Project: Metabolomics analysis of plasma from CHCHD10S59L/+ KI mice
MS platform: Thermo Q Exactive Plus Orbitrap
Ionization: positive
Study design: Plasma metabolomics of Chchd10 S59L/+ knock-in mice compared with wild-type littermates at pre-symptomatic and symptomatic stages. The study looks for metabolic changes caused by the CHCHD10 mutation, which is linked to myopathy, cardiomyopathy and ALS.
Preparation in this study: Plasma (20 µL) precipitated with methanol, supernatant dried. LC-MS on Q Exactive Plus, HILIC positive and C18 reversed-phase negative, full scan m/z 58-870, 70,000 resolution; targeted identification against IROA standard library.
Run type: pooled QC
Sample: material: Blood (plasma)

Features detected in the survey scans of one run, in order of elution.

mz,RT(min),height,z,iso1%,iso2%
368.275,3.22,6.0e5,-,-,-
227.176,3.23,5.4e5,-,-,-
263.122,3.23,9.9e5,-,-,-
278.141,3.23,5.1e5,-,-,-
323.234,3.23,4.9e5,-,-,-
312.203,3.24,4.2e5,-,-,-
367.272,3.24,2.5e6,-,-,-
277.138,3.25,2.7e6,-,-,-
205.134,3.25,8.7e5,-,-,-
144.081,3.25,4.8e5,-,-,-
224.114,3.25,4.5e5,-,-,-
256.074,3.26,8.6e5,-,-,-
187.087,3.26,5.7e5,-,-,-
118.087,3.27,2.9e6,-,-,-
312.120,3.31,5.9e5,1,14,-
120.066,3.31,1.5e6,-,-,-
174.077,3.35,1.5e6,1,7,-
391.170,3.36,1.5e6,1,22,-
414.133,3.36,1.2e6,-,-,-
351.138,3.36,5.5e5,-,-,-
242.095,3.39,1.4e6,-,-,-
265.130,3.39,4.6e5,1,13,-
105.071,3.40,6.2e5,1,11,-
228.098,3.41,1.2e6,1,12,-
296.259,3.42,4.9e5,-,-,-
455.190,3.43,2.9e6,-,-,-
432.282,3.45,1.7e6,-,-,-
154.123,3.46,6.8e5,-,-,-
400.117,3.47,1.9e6,-,-,-
456.194,3.47,6.1e5,1,21,-
195.077,3.47,5.3e5,-,-,-
188.092,3.48,4.0e5,-,-,-
200.140,3.48,1.8e6,-,-,-
238.064,3.48,5.6e5,1,12,33
157.134,3.51,1.3e6,-,-,-
416.129,3.52,4.0e5,-,-,-
402.114,3.53,6.2e5,-,-,-
339.142,3.53,5.3e5,1,16,-
253.192,3.54,6.5e5,-,-,-
138.092,3.54,6.4e5,1,10,-
130.066,3.55,4.1e5,-,-,-
140.107,3.56,6.7e5,1,14,-
253.129,3.58,9.0e5,1,15,-
307.139,3.59,5.6e5,-,-,-
88.113,3.60,4.4e5,-,-,-
298.187,3.60,7.8e5,1,12,-
300.193,3.61,6.8e5,-,-,-
177.103,3.62,7.0e5,-,-,-
126.067,3.63,3.1e6,-,-,-
228.135,3.63,4.2e5,-,-,-
174.055,3.63,5.3e5,-,-,-
161.079,3.65,5.1e5,-,-,-
342.141,3.66,2.7e6,1,17,-
364.122,3.66,4.7e5,-,-,-
330.167,3.66,1.3e6,-,-,-
375.225,3.67,4.9e5,-,-,-
242.114,3.67,5.7e5,1,12,-
243.135,3.67,4.6e5,1,16,-
405.149,3.70,5.6e5,-,-,-
418.254,3.70,2.5e6,-,-,-
355.174,3.70,5.5e5,-,-,-
443.226,3.70,4.2e5,1,26,-
419.257,3.72,7.2e5,-,-,-
378.158,3.72,5.0e5,-,-,-
114.098,3.72,5.0e5,-,-,-
377.154,3.75,2.2e6,-,-,-
115.064,3.76,2.4e6,1,5,-
447.197,3.76,4.3e5,-,-,-
448.265,3.76,4.1e5,-,-,-
201.984,3.76,1.7e6,-,-,-
86.072,3.76,5.1e5,-,-,-
228.129,3.77,7.9e5,-,-,-
61.041,3.79,1.6e6,-,-,-
114.079,3.79,1.1e6,-,-,-
155.155,3.79,1.3e6,-,-,-
83.061,3.79,1.1e6,-,-,-
152.107,3.79,6.7e5,1,13,-
114.092,3.79,5.2e5,-,-,-
114.099,3.80,4.7e5,-,-,-
273.106,3.81,2.1e6,-,-,-
311.197,3.81,1.4e6,-,-,-
462.244,3.82,5.5e5,-,-,-
61.041,3.86,1.5e6,-,-,-
144.066,3.90,1.7e6,-,-,-
448.256,3.91,4.3e5,-,-,-
476.308,3.92,1.2e6,-,-,-
365.107,3.92,9.8e5,-,-,-
232.130,3.94,5.0e5,-,-,-
154.123,3.94,4.9e5,-,-,-
353.208,3.96,6.8e5,-,-,-
214.156,4.00,7.4e5,-,-,-
360.147,4.02,1.3e6,-,-,-
173.093,4.02,5.6e5,-,-,-
338.088,4.02,4.5e5,-,-,-
404.238,4.03,6.8e5,-,-,-
203.103,4.04,6.3e5,1,10,-
184.064,4.05,1.6e6,-,-,-
403.217,4.06,7.7e5,1,15,-
271.202,4.07,4.0e5,-,-,-
258.171,4.10,2.9e6,1,16,-
158.045,4.10,6.1e5,-,-,-
160.061,4.12,5.0e5,-,-,-
175.072,4.12,7.2e5,-,-,-
434.249,4.15,2.9e6,1,27,5
276.099,4.20,5.4e5,-,-,-
219.098,4.21,8.1e5,1,10,-
323.234,4.21,4.8e5,-,-,-
248.223,4.21,4.6e5,1,21,-
321.218,4.24,6.8e5,1,18,-
130.050,4.27,3.1e6,1,6,-
172.061,4.27,2.0e6,1,9,-
84.045,4.27,8.1e5,1,8,-
171.077,4.27,5.3e5,-,-,-
234.145,4.27,4.3e5,-,-,-
418.158,4.30,7.5e5,1,20,-
211.070,4.30,3.0e6,1,7,-
430.128,4.30,7.7e5,-,-,-
227.043,4.30,5.4e5,1,10,-
214.119,4.31,4.2e5,-,-,-
252.079,4.32,5.5e5,1,14,-
243.171,4.32,8.6e5,1,14,-
197.054,4.33,1.5e6,-,-,-
433.236,4.33,6.5e5,-,-,-
229.228,4.34,7.7e5,-,-,-
354.144,4.35,4.1e5,-,-,-
158.045,4.36,4.6e5,-,-,-
338.170,4.36,1.5e6,-,-,-
432.233,4.37,2.4e6,-,-,-
300.291,4.37,1.9e6,1,19,-
175.072,4.37,1.1e6,1,7,-
316.188,4.37,3.0e6,1,17,-
348.266,4.42,4.4e5,-,-,-
420.233,4.47,1.5e6,1,26,-
72.082,4.47,6.4e5,-,-,-
342.140,4.48,9.7e5,-,-,-
323.164,4.49,4.4e5,-,-,-
83.061,4.56,1.4e6,-,-,-
448.344,4.57,5.0e5,1,30,-
60.057,4.58,8.6e5,-,-,-
520.334,4.59,8.2e5,-,-,-
60.057,4.60,7.9e5,-,-,-
72.082,4.60,5.6e5,-,-,-
60.057,4.61,8.0e5,-,-,-
126.037,4.63,9.8e5,-,-,-
167.049,4.65,2.1e6,1,7,-
342.140,4.65,2.2e6,1,13,-
446.249,4.65,8.3e5,-,-,-
254.095,4.65,7.9e5,-,-,-
112.051,4.65,4.5e5,-,-,-
305.133,4.65,4.0e5,-,-,-
127.022,4.67,1.2e6,-,-,-
127.019,4.67,5.7e5,-,-,-
160.108,4.67,5.5e5,-,-,-
273.262,4.68,5.4e5,-,-,-
751.099,4.68,7.5e5,-,-,-
72.082,4.68,5.4e5,-,-,-
501.067,4.69,2.0e6,1,12,-
86.061,4.69,6.2e5,-,-,-
168.044,4.69,4.5e5,-,-,-
253.033,4.69,6.1e5,-,-,-
272.259,4.70,2.9e6,-,-,-
376.052,4.70,1.1e6,1,10,-
626.083,4.70,1.5e6,-,-,-
303.072,4.70,1.2e6,1,18,-
351.138,4.70,8.8e5,1,22,-
428.375,4.71,1.7e6,1,26,-
126.007,4.72,8.5e5,-,-,-
127.039,4.72,7.6e5,-,-,-
418.217,4.72,4.6e5,1,28,-
427.363,4.73,1.8e6,-,-,-
74.072,4.76,2.4e6,1,3,-
757.107,4.77,7.7e5,1,23,33
632.091,4.77,4.3e5,1,26,23
507.076,4.77,4.2e5,1,16,-
257.045,4.77,4.3e5,-,-,-
382.061,4.78,1.7e6,1,6,12
132.031,4.78,1.5e6,-,-,-
173.057,4.79,7.4e5,-,-,-
388.069,4.79,7.1e5,-,-,-
263.054,4.80,4.1e5,-,-,-
793.156,4.82,1.2e6,1,32,27
792.155,4.82,6.7e5,-,-,-
138.039,4.82,1.6e6,-,-,-
400.085,4.82,4.3e5,-,-,-
269.062,4.83,4.4e5,-,-,-
118.123,4.83,5.0e5,-,-,-
156.049,4.84,4.2e5,-,-,-
112.088,4.85,2.5e6,-,-,-
179.065,4.85,6.9e5,-,-,-
74.072,4.87,1.1e6,-,-,-
178.142,4.88,7.5e5,-,-,-
242.066,4.88,4.4e5,-,-,-
424.343,4.91,1.8e6,-,-,-
374.209,4.92,1.8e6,1,8,33
102.092,4.92,5.5e5,-,-,-
425.347,4.92,5.0e5,-,-,-
406.217,4.93,5.2e5,1,24,-
375.202,4.95,2.5e6,-,-,-
156.121,4.95,1.5e6,1,8,-
184.116,4.95,1.4e6,-,-,-
102.092,4.96,7.1e5,-,-,-
154.105,4.96,4.0e5,-,-,-
60.045,4.97,4.9e5,-,-,-
174.149,4.98,2.4e6,-,-,-
122.097,4.98,2.3e6,-,-,-
232.153,4.98,9.4e5,1,17,-
150.128,4.98,4.4e5,1,15,-
102.092,5.00,5.1e5,-,-,-
140.082,5.00,7.7e5,-,-,-
348.149,5.01,3.1e6,-,-,-
401.347,5.01,1.8e6,-,-,-
214.090,5.01,4.3e5,-,-,-
339.156,5.02,7.6e5,1,19,-
72.082,5.02,6.7e5,-,-,-
140.082,5.03,9.2e5,1,7,-
398.328,5.07,2.3e6,1,28,-
418.158,5.07,4.9e5,-,-,-
209.096,5.08,5.1e5,-,-,-
325.250,5.09,5.8e5,1,21,-
245.093,5.11,5.0e5,1,22,-
396.312,5.12,6.2e5,-,-,-
242.176,5.14,1.2e6,1,15,-
289.101,5.17,4.5e5,-,-,-
330.203,5.17,6.6e5,-,-,-
111.056,5.19,1.1e6,-,-,-
271.202,5.20,4.4e5,-,-,-
322.131,5.22,8.5e5,-,-,-
272.136,5.22,5.2e5,-,-,-
267.146,5.22,4.0e5,1,16,-
370.296,5.23,2.0e6,1,25,-
128.071,5.24,1.8e6,-,-,-
142.123,5.25,4.2e5,-,-,-
193.163,5.26,1.7e6,1,5,-
99.092,5.26,5.4e5,-,-,-
174.149,5.28,9.8e5,-,-,-
564.361,5.28,6.0e5,-,-,-
188.129,5.28,6.5e5,-,-,-
372.312,5.29,2.8e6,1,23,-
116.082,5.33,4.3e5,-,-,-
346.223,5.34,5.9e5,1,19,-
305.135,5.34,6.6e5,1,13,-
275.143,5.35,1.8e6,1,15,-
368.281,5.36,6.0e5,1,27,-
88.076,5.37,2.1e6,-,-,-
297.182,5.40,9.8e5,-,-,-
272.136,5.40,5.3e5,-,-,-
196.108,5.40,4.1e5,-,-,-
86.061,5.40,6.3e5,-,-,-
114.067,5.41,2.0e6,-,-,-
170.118,5.41,1.5e6,1,8,-
330.203,5.41,7.0e5,-,-,-
180.087,5.41,5.8e5,-,-,-
365.107,5.43,4.8e5,1,16,-
293.133,5.44,3.9e5,-,-,-
242.151,5.45,8.6e5,1,12,-
359.190,5.46,1.1e6,1,25,32
134.118,5.47,1.9e6,1,7,-
267.117,5.50,2.6e6,1,14,5
130.159,5.54,5.5e5,-,-,-
86.097,5.59,1.2e6,-,-,-
321.218,5.59,8.3e5,1,22,-
160.108,5.59,5.6e5,-,-,-
173.093,5.59,5.1e5,-,-,-
203.103,5.59,4.2e5,-,-,-
171.077,5.62,5.7e5,-,-,-
189.087,5.62,6.7e5,-,-,-
223.989,5.63,4.7e5,-,-,-
344.281,5.63,1.2e6,-,-,-
74.061,5.64,1.3e6,-,-,-
153.066,5.64,3.9e5,-,-,-
186.088,5.68,4.9e5,-,-,-
315.229,5.72,7.0e5,1,19,-
215.176,5.74,5.7e5,1,14,-
559.333,5.75,7.7e5,1,36,-
174.124,5.76,8.2e5,-,-,-
172.120,5.76,5.1e5,-,-,-
116.108,5.78,1.1e6,1,10,-
98.097,5.78,5.3e5,-,-,-
287.234,5.81,1.5e6,1,18,-
112.076,5.82,6.0e5,-,-,-
363.229,5.82,4.5e5,1,25,-
131.090,5.84,6.0e5,-,-,-
335.197,5.86,6.9e5,-,-,-
681.497,5.86,6.5e5,2,82,-
72.082,5.88,8.7e5,-,-,-
456.333,5.88,7.8e5,-,-,-
608.387,5.88,6.2e5,1,33,-
120.081,5.89,9.0e5,-,-,-
188.043,5.89,5.4e5,-,-,-
181.109,5.89,4.6e5,-,-,-
61.041,5.90,8.2e5,-,-,-
305.135,5.90,7.7e5,1,20,-
158.084,5.90,5.1e5,-,-,-
323.145,5.90,4.0e5,-,-,-
226.144,5.90,1.5e6,1,15,-
143.073,5.90,6.6e5,-,-,-
467.189,5.90,4.9e5,-,-,-
191.107,5.91,1.0e6,-,-,-
151.116,5.91,7.3e5,-,-,-
380.096,5.91,5.5e5,-,-,-
577.413,5.91,5.1e5,1,42,-
374.209,5.91,5.0e5,-,-,-
115.055,5.91,4.7e5,-,-,-
166.087,5.91,1.2e6,-,-,-
243.171,5.91,4.2e5,-,-,-
132.102,5.92,2.4e6,-,-,-
106.087,5.92,1.9e6,-,-,-
209.093,5.92,1.6e6,1,11,-
158.118,5.92,7.3e5,-,-,-
337.213,5.92,6.8e5,1,27,-
192.065,5.92,6.6e5,-,-,-
114.092,5.92,6.3e5,-,-,-
160.076,5.92,5.9e5,-,-,-
142.066,5.92,5.2e5,-,-,-
339.141,5.92,4.3e5,-,-,-
132.081,5.92,2.5e6,1,12,-
170.060,5.92,2.0e6,1,16,-
130.066,5.92,1.3e6,1,14,-
143.073,5.92,7.6e5,-,-,-
117.058,5.92,7.5e5,-,-,-
243.054,5.93,7.9e5,-,-,-
149.101,5.93,7.9e5,-,-,-
366.276,5.93,7.9e5,1,21,-
667.481,5.93,4.7e5,2,65,-
157.076,5.93,7.4e5,-,-,-
323.234,5.94,5.6e5,1,16,-
329.245,5.94,4.5e5,1,21,-
144.066,5.95,1.5e6,-,-,-
86.061,5.95,7.5e5,-,-,-
74.097,5.95,1.1e6,1,5,-
475.134,5.95,9.3e5,1,32,-
701.208,5.95,5.3e5,1,24,-
210.111,5.95,5.2e5,-,-,-
343.110,5.95,4.8e5,1,17,-
124.087,5.95,4.5e5,-,-,-
83.061,5.95,1.5e6,-,-,-
362.243,5.95,6.7e5,1,19,-
543.122,5.95,4.9e5,1,25,-
316.249,5.96,5.9e5,-,-,-
385.037,5.97,2.0e6,1,13,-
317.049,5.97,9.1e5,1,15,-
61.041,5.97,7.8e5,-,-,-
72.082,5.98,1.1e6,-,-,-
453.025,5.98,5.0e5,1,18,-
116.108,5.98,1.0e6,-,-,-
173.079,5.98,3.9e5,-,-,-
61.041,5.99,7.8e5,-,-,-
248.126,5.99,3.1e6,1,13,-
497.347,5.99,9.0e5,1,30,-
475.365,5.99,4.5e5,1,29,-
217.105,5.99,4.1e5,-,-,-
170.079,6.01,8.5e5,-,-,-
191.082,6.01,4.6e5,-,-,-
83.061,6.02,1.4e6,-,-,-
174.124,6.02,7.3e5,1,8,-
102.092,6.03,7.0e5,-,-,-
90.968,6.03,5.1e5,-,-,-
327.117,6.05,1.3e6,-,-,-
135.003,6.06,6.0e5,-,-,-
227.041,6.06,6.1e5,-,-,-
170.079,6.07,2.1e6,1,8,-
156.063,6.07,5.1e5,-,-,-
364.122,6.08,3.1e6,1,17,-
771.356,6.08,1.3e6,-,-,-
839.344,6.08,6.4e5,-,-,-
703.368,6.08,5.4e5,-,-,-
737.362,6.08,8.5e5,-,-,-
772.859,6.08,8.3e5,-,-,-
805.851,6.08,6.4e5,-,-,-
211.070,6.08,1.1e6,-,-,-
270.978,6.08,4.5e5,-,-,-
839.846,6.09,1.2e6,-,-,-
364.932,6.09,1.3e6,-,-,-
771.857,6.10,2.5e6,-,-,-
92.982,6.10,6.2e5,-,-,-
184.059,6.10,4.6e5,-,-,-
319.151,6.10,1.6e6,-,-,-
568.895,6.10,1.4e6,-,-,-
635.882,6.11,3.0e6,1,42,-
432.919,6.11,2.0e6,-,-,-
668.872,6.11,1.1e6,-,-,-
160.969,6.11,1.1e6,-,-,-
760.825,6.11,8.5e5,-,-,-
295.943,6.11,7.9e5,-,-,-
354.896,6.11,5.9e5,-,-,-
737.862,6.11,4.6e5,-,-,-
420.886,6.12,2.6e6,1,8,29
805.350,6.12,1.5e6,-,-,-
218.920,6.12,1.4e6,-,-,-
624.849,6.12,1.4e6,1,15,38
202.069,6.12,8.4e5,-,-,-
490.871,6.12,6.8e5,-,-,-
765.840,6.12,6.2e5,-,-,-
159.968,6.12,2.4e6,-,-,-
230.064,6.12,2.3e6,-,-,-
132.004,6.12,1.7e6,-,-,-
488.874,6.12,1.6e6,-,-,-
556.861,6.12,1.4e6,-,-,-
692.837,6.12,1.0e6,-,-,-
799.833,6.12,4.8e5,-,-,-
